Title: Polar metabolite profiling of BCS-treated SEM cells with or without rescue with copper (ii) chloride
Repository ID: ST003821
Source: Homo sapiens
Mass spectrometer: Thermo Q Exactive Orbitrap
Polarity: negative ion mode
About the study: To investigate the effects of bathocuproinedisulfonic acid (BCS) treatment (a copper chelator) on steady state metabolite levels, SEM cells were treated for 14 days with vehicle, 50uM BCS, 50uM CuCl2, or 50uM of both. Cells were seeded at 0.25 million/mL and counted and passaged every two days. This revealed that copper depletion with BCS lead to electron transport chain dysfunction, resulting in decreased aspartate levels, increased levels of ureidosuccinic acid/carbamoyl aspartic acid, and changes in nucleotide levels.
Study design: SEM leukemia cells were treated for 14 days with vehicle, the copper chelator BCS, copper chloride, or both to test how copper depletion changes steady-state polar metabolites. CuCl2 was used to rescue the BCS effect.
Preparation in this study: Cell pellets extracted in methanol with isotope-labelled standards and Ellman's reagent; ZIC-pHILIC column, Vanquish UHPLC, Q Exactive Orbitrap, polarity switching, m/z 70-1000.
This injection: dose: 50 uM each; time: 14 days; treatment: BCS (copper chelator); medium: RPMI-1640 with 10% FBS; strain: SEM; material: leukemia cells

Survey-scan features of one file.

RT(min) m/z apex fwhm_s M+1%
7.28 298.003 1.5e6 13 13
7.28 245.039 9.3e5 14 -
7.28 625.952 5.9e5 41 -
7.28 460.900 4.3e5 15 -
7.28 295.046 3.5e5 7 -
7.28 154.947 1.6e5 13 -
7.28 100.986 1.6e5 13 -
7.28 118.005 1.4e5 25 -
7.28 244.024 1.3e5 10 -
7.28 183.078 1.1e5 9 -
7.28 238.978 9.6e4 9 -
7.29 355.001 1.8e5 13 -
7.30 169.016 3.3e5 61 -
7.30 185.112 3.2e5 59 -
7.30 171.041 2.3e5 24 -
7.30 226.036 1.4e5 11 -
7.30 321.064 1.4e5 7 -
7.30 305.033 1.4e5 16 -
7.30 793.942 1.3e5 9 -
7.30 201.982 1.3e5 9 -
7.30 768.970 1.1e5 6 -
7.32 419.064 3.4e5 9 18
7.32 294.179 2.0e5 55 -
7.32 375.075 1.6e5 14 -
7.32 261.042 1.3e5 9 -
7.32 246.042 1.3e5 14 -
7.32 418.069 1.0e5 9 -
7.32 166.054 1.4e6 53 -
7.32 235.170 2.2e5 55 -
7.32 297.010 1.8e5 12 -
7.32 130.087 1.5e5 38 -
7.32 626.955 1.4e5 43 -
7.32 244.986 1.3e5 18 -
7.32 74.991 1.1e5 12 -
7.32 159.066 1.1e5 7 -
7.32 201.088 1.1e5 12 -
7.32 226.018 9.9e4 6 -
7.35 265.074 9.7e5 11 11
7.35 208.993 8.7e5 18 -
7.35 264.077 2.7e5 9 -
7.35 812.924 2.2e5 33 -
7.35 177.092 1.8e5 16 -
7.35 262.065 1.7e5 14 -
7.35 103.040 1.6e5 12 -
7.35 232.063 1.4e5 17 -
7.35 189.021 1.3e5 12 -
7.35 144.111 1.3e5 43 -
7.35 111.045 1.2e5 6 -
7.35 139.010 1.0e5 6 -
7.35 241.145 1.0e5 15 -
7.35 369.075 9.9e4 7 -
7.37 151.061 1.2e6 15 -
7.37 80.965 8.4e5 61 -
7.37 277.037 4.6e5 13 -
7.37 304.981 3.6e5 18 -
7.37 131.016 2.0e5 15 -
7.37 166.015 1.7e5 53 -
7.37 291.053 1.6e5 12 -
7.37 276.041 1.2e5 9 -
7.37 146.976 1.2e5 6 -
7.37 395.168 1.2e5 10 -
7.37 183.103 1.0e5 7 -
7.37 239.140 9.7e4 22 -
7.40 253.002 1.3e6 12 6
7.40 330.980 4.3e5 13 -
7.40 142.999 3.4e5 19 -
7.40 169.001 3.3e5 47 -
7.40 170.046 1.4e5 15 -
7.40 92.022 1.3e5 43 -
7.42 232.051 1.8e6 11 -
7.42 124.023 4.9e5 70 -
7.42 107.024 3.1e5 12 -
7.42 151.051 1.6e5 18 -
7.42 249.150 1.5e5 37 -
7.42 394.756 1.4e5 10 -
7.42 353.017 1.2e5 13 -
7.42 220.147 1.2e5 8 -
7.42 221.155 1.2e5 7 -
7.42 125.097 1.1e5 12 -
7.42 249.171 1.1e5 6 -
7.45 149.046 4.1e5 16 -
7.45 214.036 4.1e5 15 -
7.45 185.082 2.1e5 53 -
7.45 108.996 1.9e5 49 -
7.45 183.988 9.9e4 7 -
7.45 292.964 9.7e4 34 -
7.47 286.970 4.6e5 21 -
7.47 272.041 4.1e5 12 -
7.47 157.087 3.5e5 55 -
7.47 207.997 2.5e5 16 -
7.47 163.113 2.3e5 52 -
7.47 100.986 1.8e5 31 -
7.47 136.040 1.7e5 30 -
7.47 395.174 1.7e5 9 -
7.47 183.030 1.5e5 45 -
7.47 366.970 1.3e5 19 -
7.47 363.074 1.2e5 10 -
7.47 274.057 1.0e5 23 -
7.49 352.971 1.3e5 36 -
7.50 227.020 5.3e5 14 13
7.50 345.083 4.0e5 15 14
7.50 205.160 2.0e5 50 -
7.50 223.009 1.5e5 12 -
7.50 285.974 1.4e5 18 -
7.50 213.186 1.4e5 42 -
7.50 372.972 1.1e5 18 -
7.50 245.078 1.1e5 27 -
7.52 566.967 2.4e5 18 -
7.52 297.047 2.6e5 59 22
7.52 185.155 2.0e5 56 -
7.52 301.068 1.5e5 16 -
7.52 169.098 1.3e5 28 -
7.52 193.008 1.3e5 24 -
7.52 169.051 1.1e5 7 -
7.52 133.087 9.7e4 13 -
7.55 91.022 1.8e6 59 -
7.55 235.046 6.2e5 19 -
7.55 416.947 4.9e5 44 -
7.55 189.091 3.8e5 12 -
7.55 93.035 2.9e5 59 -
7.55 169.087 1.7e5 55 -
7.55 278.069 1.3e5 9 -
7.55 110.025 1.2e5 30 -
7.55 152.035 9.8e4 22 -
7.57 236.105 1.3e5 56 -
7.57 115.076 1.1e6 83 -
7.57 187.025 4.9e5 19 -
7.57 120.999 3.7e5 24 -
7.57 204.088 3.7e5 19 -
7.57 142.015 3.1e5 27 -
7.57 355.068 2.0e5 15 -
7.57 182.094 1.8e5 16 -
7.57 201.113 1.2e5 36 -
7.57 167.994 1.1e5 7 -
7.57 228.051 9.8e4 10 -
7.60 143.108 1.3e6 46 -
7.60 215.020 9.6e5 19 -
7.60 212.076 3.1e5 15 -
7.60 291.072 3.1e5 37 18
7.60 394.944 3.0e5 27 -
7.60 187.073 2.5e5 13 -
7.60 139.051 2.2e5 15 -
7.60 313.021 2.0e5 10 -
7.60 161.046 1.6e5 31 -
7.60 127.077 1.3e5 37 -
7.60 202.049 1.3e5 10 -
7.60 277.944 1.3e5 24 -
7.60 149.010 1.1e5 25 -
7.60 269.249 1.0e5 27 -
7.60 573.117 1.0e5 10 -
7.60 169.062 9.9e4 10 -
7.60 186.041 9.7e4 10 -
7.62 162.041 4.4e5 22 -
7.62 150.067 3.3e5 15 -
7.62 387.058 2.9e5 20 -
7.62 371.987 1.4e5 19 -
7.65 317.052 6.6e5 18 12
7.65 356.999 3.1e5 41 -
7.65 102.020 1.3e5 19 -
7.65 394.756 1.3e5 3 -
7.65 395.000 1.2e5 10 -
7.65 126.020 1.2e5 16 -
7.65 322.981 1.1e5 31 -
7.65 140.035 9.9e4 9 -
7.67 165.019 4.7e5 62 -
7.67 144.030 2.9e5 46 -
7.67 215.067 2.7e5 19 -
7.67 784.156 2.4e5 10 33
7.67 198.954 1.7e5 30 -
7.70 185.057 6.1e5 19 -
7.70 172.958 6.0e5 22 -
7.70 258.921 1.9e5 21 -
7.70 154.948 1.8e5 25 -
7.70 193.072 1.5e5 12 -
7.70 154.015 1.5e5 19 -
7.70 294.010 1.4e5 12 -
7.70 251.041 1.3e5 18 -
7.70 301.998 1.2e5 12 -
7.72 323.062 9.8e5 22 16
7.72 313.057 6.5e5 13 18
7.72 205.035 1.9e5 25 -
7.72 411.955 1.9e5 17 27
7.72 249.042 1.8e5 16 -
7.72 343.831 1.1e5 9 -
7.74 316.981 2.5e5 16 -
7.74 334.995 1.3e5 16 -
7.74 185.987 1.2e5 27 -
7.74 222.765 1.2e5 6 -
7.74 143.035 1.2e5 21 -
7.74 78.919 1.1e5 9 -
7.74 182.989 1.1e5 10 -
7.74 224.057 1.0e5 9 -
7.74 151.981 9.8e4 22 -
7.76 341.833 3.2e5 9 -
7.76 339.835 2.2e5 8 -
7.77 151.997 2.1e5 9 -
7.77 80.917 1.3e5 9 -
7.77 115.004 1.3e5 34 -
7.77 357.082 1.2e5 21 -
7.77 145.124 1.1e5 10 -
